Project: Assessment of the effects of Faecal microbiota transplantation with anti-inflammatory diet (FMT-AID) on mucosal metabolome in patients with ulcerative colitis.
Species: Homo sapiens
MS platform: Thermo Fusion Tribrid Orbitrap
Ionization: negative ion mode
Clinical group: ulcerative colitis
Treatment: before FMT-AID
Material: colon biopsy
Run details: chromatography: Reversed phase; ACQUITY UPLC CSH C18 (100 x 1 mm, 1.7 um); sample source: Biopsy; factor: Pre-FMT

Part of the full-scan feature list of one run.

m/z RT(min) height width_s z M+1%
368.169 4.84 3.5e4 7 - -
156.067 4.84 2.0e4 350 - -
251.114 4.84 1.7e4 7 - -
196.985 4.84 1.6e4 20 - -
410.047 4.84 1.6e4 174 - -
162.934 4.84 1.3e4 82 - -
139.004 4.84 8.8e3 163 - -
454.231 4.87 3.8e4 11 - -
300.182 4.87 2.7e4 9 - -
259.130 4.87 2.4e4 11 - -
153.019 4.87 1.6e4 302 - -
495.086 4.87 1.5e4 23 - -
173.539 4.87 1.2e4 64 - -
376.086 4.87 1.1e4 226 - -
286.908 4.87 9.2e3 36 - -
437.906 4.87 6.4e3 37 - -
277.120 4.90 4.7e4 11 - -
387.025 4.90 3.1e4 5 - -
404.015 4.90 2.9e4 7 - -
245.114 4.90 2.5e4 7 - -
389.069 4.90 2.0e4 167 - -
165.019 4.90 6.5e3 23 - -
550.091 4.90 6.5e3 23 - -
90.995 4.90 6.4e3 7 - -
530.274 4.93 1.1e5 9 1 23
464.250 4.93 5.4e4 7 - -
318.029 4.93 2.8e4 7 - -
254.080 4.93 1.9e4 7 - -
598.261 4.93 1.5e4 7 - -
345.178 4.93 1.5e4 12 - -
385.173 4.93 1.4e4 7 - -
135.012 4.93 9.9e3 66 - -
237.908 4.93 8.3e3 89 - -
238.001 4.93 7.3e3 18 - -
88.040 4.96 2.5e4 11 - -
354.078 4.96 2.4e4 7 - -
348.061 4.96 2.1e4 7 - -
359.157 4.96 8.7e3 11 - -
139.040 4.96 6.0e3 16 - -
283.903 4.96 5.3e3 12 - -
457.586 4.99 5.4e4 37 2 34
127.015 4.99 3.4e4 414 - -
91.013 4.99 3.1e4 20 - -
275.089 4.99 2.3e4 7 - -
252.904 4.99 8.4e3 151 - -
232.935 4.99 8.3e3 75 - -
513.195 5.02 2.1e4 11 - -
387.225 5.02 2.0e4 7 - -
332.147 5.02 1.6e4 9 - -
435.115 5.02 1.2e4 7 - -
352.854 5.02 1.2e4 140 - -
342.149 5.02 6.6e3 12 - -
208.054 5.02 6.5e3 12 - -
304.526 5.05 1.6e4 92 - -
314.172 5.05 1.3e4 7 - -
184.062 5.05 1.2e4 444 - -
371.194 5.05 1.1e4 7 - -
212.998 5.05 1.0e4 124 - -
326.904 5.05 8.3e3 21 - -
161.894 5.05 6.4e3 12 - -
115.040 5.08 1.1e5 228 - -
749.382 5.08 4.0e4 9 - -
549.088 5.08 3.3e4 52 - -
438.075 5.08 1.9e4 46 - -
196.985 5.08 1.5e4 14 - -
657.322 5.08 1.5e4 9 - -
385.874 5.08 1.2e4 201 - -
424.221 5.08 1.0e4 11 - -
430.231 5.08 9.3e3 7 - -
227.894 5.08 9.1e3 144 - -
150.981 5.08 8.8e3 27 - -
536.823 5.08 7.9e3 62 - -
306.919 5.08 6.4e3 27 - -
309.857 5.08 5.6e3 18 - -
335.891 5.11 6.9e4 192 1 12
628.070 5.11 3.7e4 124 - -
322.141 5.11 1.8e4 14 - -
229.874 5.11 1.7e4 194 - -
462.067 5.11 1.6e4 179 - -
314.136 5.11 1.4e4 7 - -
197.902 5.11 1.3e4 55 - -
315.168 5.11 1.0e4 7 - -
143.935 5.11 8.7e3 57 - -
225.017 5.11 8.2e3 46 - -
610.060 5.11 8.2e3 39 - -
452.923 5.11 8.0e3 39 - -
137.036 5.11 6.4e3 9 - -
174.930 5.11 6.1e3 34 - -
440.977 5.11 6.0e3 12 - -
269.114 5.14 3.3e4 7 - -
318.113 5.14 2.0e4 9 - -
154.051 5.14 2.0e4 28 - -
253.120 5.14 1.7e4 7 - -
112.999 5.14 1.7e4 14 - -
514.894 5.14 1.0e4 48 - -
112.004 5.14 7.0e3 12 - -
163.897 5.14 6.6e3 11 - -
246.937 5.14 6.5e3 12 - -
169.014 5.14 5.5e3 14 - -
485.310 5.17 2.9e4 11 - -
483.219 5.17 2.5e4 11 - -
376.067 5.17 1.7e4 57 - -
322.060 5.17 9.4e3 12 - -
316.888 5.17 8.0e3 48 - -
203.087 5.17 7.3e3 27 - -
277.877 5.17 7.2e3 28 - -
85.029 5.17 7.2e3 96 - -
288.157 5.20 9.4e4 12 1 12
199.025 5.20 3.6e4 9 - -
142.051 5.20 3.3e4 480 - -
251.104 5.20 3.1e4 12 - -
91.014 5.20 2.5e4 14 - -
154.975 5.20 1.2e4 21 - -
356.145 5.20 1.0e4 12 - -
443.866 5.20 8.8e3 43 - -
390.874 5.20 7.7e3 20 - -
154.996 5.20 6.9e3 25 - -
433.872 5.20 6.8e3 12 - -
168.030 5.20 6.4e3 18 - -
356.831 5.20 6.3e3 30 - -
90.994 5.23 4.7e4 36 - -
583.274 5.23 2.5e4 11 - -
296.125 5.23 2.2e4 7 - -
176.039 5.23 2.1e4 7 - -
189.077 5.23 1.1e4 9 - -
327.859 5.23 6.7e3 21 - -
231.871 5.23 6.3e3 14 - -
364.153 5.26 6.7e4 7 - -
482.216 5.26 5.2e4 7 - -
91.013 5.26 4.9e4 21 - -
324.193 5.26 1.5e4 23 - -
485.563 5.26 1.2e4 158 - -
208.935 5.26 8.5e3 44 - -
174.981 5.26 6.8e3 12 - -
335.136 5.26 6.5e3 11 - -
185.043 5.29 6.7e4 7 - -
251.114 5.29 1.9e4 9 - -
202.033 5.29 1.8e4 9 - -
512.059 5.29 1.8e4 7 - -
247.014 5.29 1.7e4 9 - -
472.070 5.29 1.6e4 7 - -
383.098 5.29 1.3e4 9 - -
480.068 5.29 1.2e4 7 - -
482.026 5.29 1.2e4 9 - -
373.173 5.29 1.1e4 9 - -
395.157 5.29 1.0e4 7 - -
588.110 5.31 5.3e4 52 - -
284.991 5.31 2.2e4 176 - -
245.114 5.31 1.6e4 16 - -
196.985 5.31 1.5e4 9 - -
142.925 5.31 1.2e4 135 - -
588.075 5.31 9.9e3 124 - -
466.052 5.31 9.6e3 64 - -
221.093 5.31 9.0e3 7 - -
629.074 5.31 8.5e3 48 - -
113.061 5.31 7.4e3 36 - -
190.946 5.31 7.2e3 18 - -
118.051 5.31 7.2e3 9 - -
162.982 5.31 5.9e3 16 - -
346.162 5.34 3.0e4 11 - -
167.033 5.34 1.5e4 7 - -
213.038 5.34 1.1e4 7 - -
116.942 5.34 8.8e3 98 - -
175.061 5.34 8.5e3 27 - -
469.016 5.37 2.3e4 7 - -
124.040 5.37 2.1e4 474 - -
330.204 5.37 1.9e4 9 - -
495.258 5.37 1.4e4 7 - -
155.035 5.37 9.3e3 277 - -
229.156 5.37 7.7e3 7 - -
183.066 5.37 5.8e3 16 - -
394.011 5.40 4.8e4 9 - -
401.028 5.40 4.6e4 9 - -
348.005 5.40 4.2e4 7 - -
314.172 5.40 3.6e4 11 - -
298.141 5.40 3.2e4 7 - -
407.045 5.40 2.6e4 7 - -
261.041 5.40 2.2e4 7 - -
351.014 5.40 2.1e4 9 - -
443.993 5.40 2.0e4 7 - -
489.571 5.40 1.7e4 124 - -
324.037 5.40 1.5e4 92 - -
537.003 5.40 1.3e4 9 - -
475.033 5.40 1.3e4 7 - -
174.961 5.40 8.9e3 28 - -
140.012 5.40 6.6e3 30 - -
667.093 5.43 5.1e4 131 - -
589.114 5.43 1.3e4 50 - -
387.189 5.43 1.1e4 7 - -
112.988 5.43 9.0e3 32 - -
380.016 5.43 6.9e3 21 - -
142.066 5.46 8.7e4 9 - -
497.189 5.46 7.1e4 9 - -
583.360 5.46 3.8e4 9 - -
297.156 5.46 2.5e4 7 - -
272.162 5.46 1.9e4 11 - -
366.106 5.46 1.9e4 7 - -
660.131 5.46 8.0e3 43 - -
112.004 5.46 7.7e3 69 - -
127.004 5.46 7.6e3 9 - -
